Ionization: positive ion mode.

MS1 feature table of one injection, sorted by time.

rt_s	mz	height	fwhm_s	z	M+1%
543	202.987	1.2e1	3	-	-
543	117.959	1.5e1	6	-	-
544	486.100	5.2e1	7	-	-
544	487.118	3.8e1	7	-	-
544	389.192	5.9e1	5	-	-
544	366.049	2.7e1	6	-	-
544	147.067	1.8e1	8	-	-
545	143.964	1.7e1	6	-	-
546	106.077	1.5e1	12	-	-
546	186.964	3.7e1	8	-	-
547	370.181	1.0e1	4	-	-
548	156.969	1.3e1	4	-	-
548	488.278	3.9e1	9	-	-
549	110.021	2.6e1	7	-	-
549	410.178	3.0e1	4	-	-
550	369.173	3.1e1	10	-	-
550	489.112	2.4e1	4	-	-
550	169.982	1.9e1	7	-	-
550	158.007	2.1e1	5	-	-
550	119.052	1.4e1	12	-	-
551	369.178	4.6e1	4	-	-
551	795.350	3.7e1	7	-	-
551	263.100	2.2e1	4	-	-
551	323.050	2.0e1	3	-	-
551	491.119	1.2e1	5	-	-
552	130.973	4.3e1	4	-	-
552	114.077	1.0e1	6	-	-
552	467.231	5.2e1	4	-	-
552	281.109	5.2e1	15	-	-
552	410.168	3.2e1	3	-	-
552	143.962	1.6e1	6	-	-
552	488.122	1.4e1	4	-	-
552	388.731	1.2e1	5	-	-
553	487.113	4.3e1	6	-	-
553	826.279	3.8e1	4	-	-
553	159.967	1.4e1	3	-	-
553	440.103	1.3e1	4	-	-
553	370.190	1.3e1	3	-	-
553	390.182	1.3e1	4	-	-
554	433.248	3.5e1	4	-	-
554	111.522	1.9e1	24	-	-
554	117.961	1.1e1	5	-	-
555	130.968	3.3e1	3	-	-
556	185.994	1.5e1	5	-	-
558	111.984	2.4e1	13	-	-
561	130.972	4.3e1	9	-	-
561	115.967	2.1e1	16	-	-
561	158.005	2.1e1	13	-	-
562	185.989	1.8e1	4	-	-
562	418.231	1.8e1	3	-	-
562	201.015	2.7e1	8	-	-
565	113.020	1.7e1	8	-	-
565	102.093	1.5e1	15	-	-
565	111.525	1.8e1	3	-	-
566	143.963	2.3e1	5	-	-
567	112.523	1.1e1	6	-	-
568	433.251	1.1e1	9	-	-
570	100.013	1.3e1	3	-	-
570	130.970	4.8e1	16	-	-
570	113.016	1.3e1	7	-	-
570	112.517	1.0e1	5	-	-
571	111.522	2.4e1	13	-	-
571	159.966	1.5e1	5	-	-
571	158.011	1.3e1	4	-	-
572	114.073	1.1e1	2	-	-
573	115.967	1.9e1	4	-	-
573	243.890	1.2e1	3	-	-
573	241.888	2.5e1	4	-	-
575	102.092	1.9e1	5	-	-
575	293.215	1.8e1	4	-	-
576	155.000	4.1e1	7	-	-
576	128.958	4.1e1	6	-	-
576	111.984	1.9e1	3	-	-
576	387.187	1.2e1	4	-	-
577	275.208	3.0e1	6	-	-
577	158.003	1.5e1	6	-	-
577	140.999	1.3e1	5	-	-
578	182.983	3.1e1	3	-	-
578	241.894	2.5e1	3	-	-
578	113.021	1.1e1	5	-	-
579	186.965	3.7e1	5	-	-
579	201.017	2.5e1	8	-	-
579	115.966	2.1e1	4	-	-
580	100.509	2.9e1	4	-	-
580	182.988	2.8e1	10	-	-
580	130.967	3.5e1	2	-	-
581	100.013	1.1e1	6	-	-
582	184.987	2.3e1	8	-	-
582	112.516	1.0e1	4	-	-
582	225.119	1.5e1	6	-	-
582	364.147	1.2e1	14	-	-
583	130.970	4.4e1	9	-	-
583	102.092	2.1e1	14	-	-
584	143.967	1.7e1	5	-	-
584	112.521	1.2e1	3	-	-
585	139.992	2.9e1	5	-	-
585	158.006	1.2e1	8	-	-
586	293.221	2.5e1	9	-	-
588	143.963	1.8e1	3	-	-
589	225.113	1.1e1	5	-	-
589	115.966	2.2e1	6	-	-
589	111.117	1.4e1	8	-	-
589	169.984	1.2e1	4	-	-
590	113.018	1.5e1	7	-	-
591	111.985	1.9e1	14	-	-
592	201.013	2.8e1	13	-	-
592	165.992	1.2e1	7	-	-
593	128.955	4.7e1	60	-	-
594	100.511	3.5e1	48	-	-
594	100.011	1.5e1	15	-	-
594	241.890	2.5e1	5	-	-
595	154.994	3.0e1	4	-	-
596	111.121	1.4e1	4	-	-
598	182.987	2.9e1	5	-	-
598	184.995	2.1e1	8	-	-
598	447.264	1.1e1	3	-	-
599	130.970	3.9e1	14	-	-
599	460.270	3.2e1	6	-	-
600	129.131	1.8e1	5	-	-
602	143.963	2.4e1	8	-	-
602	169.978	1.1e1	4	-	-
602	185.990	1.8e1	9	-	-
602	102.091	1.7e1	8	-	-
602	318.313	1.2e1	6	-	-
603	110.023	3.9e1	8	-	-
604	102.096	1.5e1	4	-	-
604	171.991	1.2e1	3	-	-
605	128.955	3.9e1	34	-	-
605	184.991	2.6e1	4	-	-
606	111.121	3.7e1	8	-	-
606	201.013	2.3e1	6	-	-
606	111.521	2.3e1	20	-	-
607	241.888	3.0e1	3	-	-
607	144.988	1.4e1	4	-	-
608	186.966	3.9e1	4	-	-
609	184.990	2.2e1	5	-	-
609	258.894	1.3e1	4	-	-
609	110.020	4.3e1	68	-	-
609	158.006	1.1e1	3	-	-
609	112.959	1.0e1	3	-	-
610	446.267	4.5e1	5	-	-
610	130.969	3.6e1	6	-	-
610	111.525	1.6e1	5	-	-
610	139.994	3.4e1	8	-	-
611	568.246	2.0e1	2	-	-
611	115.968	2.2e1	15	-	-
611	516.324	2.1e1	5	-	-
612	704.836	3.7e1	3	-	-
612	368.654	2.8e1	5	-	-
612	358.162	1.7e1	9	-	-
612	661.369	2.7e1	7	-	-
612	1044.021	1.7e1	6	-	-
612	741.290	1.6e1	4	-	-
612	309.207	1.2e1	4	-	-
613	706.837	4.0e1	3	-	-
613	678.381	2.9e1	4	-	-
613	708.429	2.4e1	4	-	-
613	728.306	2.1e1	6	-	-
613	1044.543	1.5e1	5	-	-
613	729.293	1.1e1	5	-	-
613	701.360	3.9e1	5	-	-
613	707.327	1.9e1	5	-	-
613	295.234	1.7e1	6	-	-
613	365.653	1.5e1	4	-	-
613	279.243	1.2e1	8	-	-
614	706.346	4.7e1	6	-	-
614	360.323	1.7e1	6	-	-
614	169.985	1.1e1	7	-	-
615	704.844	3.9e1	5	-	-
615	201.013	2.2e1	9	-	-
615	715.335	1.5e1	4	-	-
615	199.180	1.9e1	6	-	-
615	615.296	1.8e1	6	-	-
615	285.124	1.5e1	4	-	-
615	734.303	1.2e1	4	-	-
616	730.791	1.7e1	9	-	-
616	678.388	2.6e1	4	-	-
616	199.174	2.2e1	4	-	-
616	102.092	1.4e1	3	-	-
617	366.656	5.0e1	6	-	-
617	111.118	3.9e1	4	-	-
617	102.098	1.2e1	6	-	-
618	678.375	2.9e1	7	-	-
618	568.244	2.4e1	4	-	-
619	515.332	5.2e1	11	-	-
619	701.366	4.2e1	6	-	-
619	571.252	3.3e1	4	-	-
619	516.318	2.5e1	3	-	-
620	155.001	3.5e1	8	-	-
620	111.521	2.3e1	10	-	-
620	337.249	1.5e1	5	-	-
620	1042.521	1.5e1	8	-	-
620	100.017	1.3e1	4	-	-
621	733.293	3.0e1	7	-	-
621	277.223	2.0e1	6	-	-
622	406.191	1.7e1	6	-	-
623	492.282	2.8e1	6	-	-
623	111.989	1.8e1	4	-	-
623	781.290	1.3e1	4	-	-
623	499.334	2.7e1	5	-	-
623	358.172	1.4e1	4	-	-
624	145.963	1.1e1	7	-	-
624	516.334	2.4e1	7	-	-
624	735.309	1.2e1	9	-	-
625	186.962	3.4e1	10	-	-
625	130.971	3.2e1	7	-	-
625	285.123	2.7e1	7	-	-
625	309.208	2.0e1	6	-	-
625	741.292	1.7e1	7	-	-
625	279.239	1.7e1	15	-	-
625	1043.533	5.6e1	2	1	67
625	569.253	4.2e1	7	-	-
625	1042.505	2.6e1	4	-	-
625	731.804	2.3e1	4	-	-
625	730.806	2.1e1	6	-	-
625	479.303	1.5e1	4	-	-
626	515.328	6.1e1	5	-	-
626	1044.018	4.5e1	4	1	42
626	368.657	4.3e1	5	-	-
626	571.256	3.8e1	4	-	-
626	722.440	3.4e1	4	-	-
626	568.245	3.0e1	5	-	-
626	572.252	1.7e1	4	-	-
626	478.289	1.4e1	5	-	-
626	813.216	1.3e1	5	1	54
626	243.217	3.6e1	10	-	-
627	241.887	2.4e1	4	-	-
627	241.893	2.6e1	9	-	-
627	111.525	2.0e1	6	-	-
628	287.121	1.2e1	4	-	-
628	293.221	3.0e1	3	-	-
629	704.319	2.4e1	5	-	-
629	141.000	1.4e1	4	-	-
629	158.008	1.3e1	7	-	-
629	115.969	2.0e1	4	-	-
630	368.657	1.2e1	4	-	-
630	111.983	2.1e1	5	-	-
631	143.965	2.6e1	6	-	-
631	139.992	3.0e1	6	-	-
631	450.232	1.1e1	3	-	-
632	648.219	1.3e1	3	-	-
632	577.281	2.8e1	4	-	-
632	368.154	2.5e1	4	-	-
632	277.232	1.3e1	3	-	-
633	184.987	2.1e1	7	-	-
633	114.072	1.1e1	4	-	-
633	595.285	3.4e1	3	-	-
633	293.218	2.8e1	3	-	-
633	648.209	1.4e1	5	-	-
634	515.328	2.1e1	4	-	-
634	617.254	2.6e1	6	-	-
634	102.096	1.3e1	9	-	-
635	492.284	4.4e1	5	1	26
635	240.104	1.4e1	5	-	-
635	452.251	3.0e1	5	-	-
637	201.013	1.8e1	5	-	-
638	139.991	3.5e1	8	-	-
638	155.003	2.6e1	7	-	-
638	115.967	2.5e1	3	-	-
638	165.987	1.1e1	2	-	-
639	158.004	1.5e1	5	-	-
640	293.218	3.7e1	5	-	-
640	115.970	2.6e1	4	-	-
640	102.094	1.7e1	7	-	-
640	293.214	4.2e1	4	-	-
640	366.157	2.8e1	8	-	-
641	261.227	5.8e1	5	-	-
641	515.336	2.2e1	4	1	50
641	733.314	2.2e1	5	-	-
641	571.254	1.6e1	6	-	-
641	704.843	1.1e1	6	-	-
641	145.960	1.1e1	5	-	-
641	515.326	2.9e1	4	1	38
641	141.003	1.2e1	5	-	-
643	112.962	1.1e1	6	-	-
643	595.306	4.8e1	4	-	-
643	155.000	3.0e1	7	-	-
643	143.963	2.7e1	13	-	-
644	595.295	5.0e1	13	-	-
644	577.284	3.0e1	8	-	-
645	186.966	3.8e1	6	-	-
645	128.956	3.4e1	8	-	-
645	115.967	2.5e1	9	-	-
645	185.989	1.3e1	14	-	-
646	117.960	1.3e1	3	-	-
647	158.005	1.7e1	8	-	-
647	159.977	1.5e1	5	-	-
648	110.020	3.9e1	18	-	-
648	241.897	2.4e1	5	-	-
648	201.011	2.0e1	10	-	-
648	102.100	1.4e1	3	-	-
648	153.982	1.1e1	7	-	-
648	117.957	1.1e1	3	-	-
649	143.964	2.5e1	4	-	-
649	140.996	1.9e1	6	-	-
649	142.973	1.6e1	2	-	-
649	275.215	1.2e1	6	-	-
650	113.019	1.8e1	9	-	-
650	243.892	1.3e1	3	-	-
650	112.523	1.6e1	3	-	-
650	158.010	1.2e1	3	-	-
651	111.522	2.4e1	30	-	-
651	1046.552	1.9e1	6	-	-
651	494.340	1.1e1	6	-	-
652	110.024	3.2e1	5	-	-
652	130.972	3.0e1	15	-	-
652	520.283	1.3e1	7	-	-
653	241.888	2.6e1	3	-	-
655	159.972	1.3e1	5	-	-
655	1016.538	1.1e1	6	-	-
656	100.014	1.4e1	24	-	-
656	258.896	1.2e1	7	-	-
657	155.000	2.6e1	7	-	-
658	115.968	2.8e1	23	-	-
658	112.519	1.7e1	6	-	-
658	111.520	2.3e1	5	-	-
659	158.007	1.1e1	5	-	-
660	263.239	1.1e1	5	-	-
660	128.958	3.0e1	13	-	-
660	696.429	1.8e1	7	-	-
661	112.976	1.2e1	4	-	-
661	184.989	3.1e1	11	-	-
661	102.094	1.4e1	11	-	-
662	241.892	2.9e1	10	-	-
662	366.376	1.3e1	5	-	-
662	279.234	1.3e1	5	-	-
663	506.263	2.3e1	7	-	-
664	139.991	4.1e1	18	-	-
664	331.141	2.1e1	4	-	-
664	144.984	1.2e1	2	-	-
664	368.160	1.2e1	10	-	-
665	141.001	1.7e1	3	-	-
665	130.967	2.6e1	5	-	-
665	201.010	1.9e1	3	-	-
665	169.982	1.5e1	5	-	-
666	128.954	2.9e1	21	-	-
666	532.227	1.2e1	5	-	-
667	143.965	2.4e1	3	-	-
667	100.016	1.2e1	7	-	-
667	982.561	2.6e1	3	-	-
667	494.335	2.1e1	9	-	-
667	701.391	1.4e1	4	-	-
668	154.992	2.5e1	6	-	-
668	158.003	1.3e1	9	-	-
669	527.236	2.3e1	4	-	-
669	288.636	2.0e1	5	-	-
669	499.332	1.8e1	6	-	-
669	278.631	1.2e1	4	-	-
670	542.332	2.4e1	6	-	-
670	620.268	1.8e1	5	-	-
670	467.135	1.1e1	5	-	-
670	355.293	1.7e1	4	-	-
670	1010.553	1.1e1	4	-	-
671	165.989	1.5e1	7	-	-
671	241.894	2.3e1	4	-	-
672	113.019	1.5e1	11	-	-
672	240.106	2.6e1	6	-	-
672	577.213	1.4e1	4	-	-
673	452.253	5.0e1	9	-	-
674	130.971	2.0e1	11	-	-
675	983.552	1.5e1	6	-	-
675	580.300	4.7e1	5	-	-
675	527.248	4.6e1	7	-	-
675	559.187	3.7e1	15	-	-
675	155.001	2.8e1	6	-	-
675	543.301	2.1e1	4	-	-
676	469.248	4.3e1	6	-	-
676	982.569	3.9e1	8	-	-
676	561.182	3.3e1	12	-	-
676	287.634	2.1e1	7	-	-
676	1024.600	2.0e1	5	-	-
676	1051.593	1.9e1	5	-	-
676	440.275	1.4e1	4	-	-
676	568.241	5.4e1	24	1	57
676	596.321	2.8e1	6	-	-
676	469.132	1.5e1	5	-	-
676	453.251	1.3e1	5	-	-
676	285.127	1.0e1	4	-	-
677	113.016	1.3e1	5	-	-
677	992.618	2.9e1	6	1	55
677	184.987	2.2e1	6	-	-
677	571.248	1.6e1	4	-	-
678	182.980	3.1e1	5	-	-
678	515.323	2.2e1	6	-	-
678	983.577	1.9e1	2	-	-
678	269.174	1.2e1	6	-	-
678	112.517	1.6e1	9	-	-
679	186.960	2.8e1	5	-	-
679	636.205	2.0e1	8	-	-
679	201.012	1.7e1	5	-	-
679	545.285	1.4e1	6	-	-
679	632.214	3.6e1	4	-	-
679	542.314	2.7e1	6	-	-
679	525.276	1.1e1	3	-	-
679	1151.530	1.0e1	4	-	-
680	617.248	1.5e1	7	-	-
680	561.283	4.0e1	4	-	-
680	524.280	2.9e1	5	-	-
680	287.130	1.5e1	9	-	-
680	515.332	1.5e1	3	-	-
